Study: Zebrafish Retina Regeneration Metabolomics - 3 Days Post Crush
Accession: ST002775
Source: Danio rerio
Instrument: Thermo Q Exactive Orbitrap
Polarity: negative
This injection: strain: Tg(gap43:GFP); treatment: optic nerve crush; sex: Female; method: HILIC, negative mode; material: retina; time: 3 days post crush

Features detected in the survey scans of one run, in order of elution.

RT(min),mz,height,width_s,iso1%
5.66,582.920,6.9e4,15,-
5.66,125.042,5.9e4,9,-
5.66,136.015,3.5e4,16,-
5.66,133.040,2.9e4,17,-
5.66,113.992,2.9e4,7,-
5.66,87.716,2.8e4,18,-
5.66,789.416,2.8e4,12,-
5.66,352.214,1.8e4,7,-
5.68,358.947,1.2e5,19,-
5.68,578.894,3.8e4,14,-
5.68,149.060,3.3e4,42,-
5.68,114.935,3.1e4,21,-
5.68,239.040,2.9e4,8,-
5.70,159.066,1.6e5,5,-
5.70,118.969,1.4e5,20,-
5.70,418.968,1.4e5,21,-
5.70,181.049,2.3e4,12,-
5.72,396.932,2.0e5,22,-
5.72,237.953,1.4e5,5,-
5.72,168.986,1.2e5,10,-
5.72,478.935,1.1e5,23,-
5.72,157.970,8.4e4,9,-
5.72,435.948,7.4e4,43,-
5.72,496.891,6.5e4,27,-
5.72,165.894,4.9e4,17,-
5.72,171.986,4.8e4,8,-
5.72,196.025,3.9e4,44,-
5.72,90.009,2.9e4,17,-
5.72,153.030,2.1e4,6,-
5.73,121.943,1.8e5,12,-
5.73,124.001,7.2e4,13,-
5.73,146.982,4.8e4,10,-
5.73,124.996,4.7e4,14,-
5.73,193.098,3.7e4,24,-
5.75,91.029,1.6e5,7,-
5.75,414.888,1.2e5,76,-
5.75,336.911,6.9e4,34,-
5.75,556.858,6.5e4,21,-
5.75,156.920,3.5e4,16,-
5.75,80.011,2.9e4,6,-
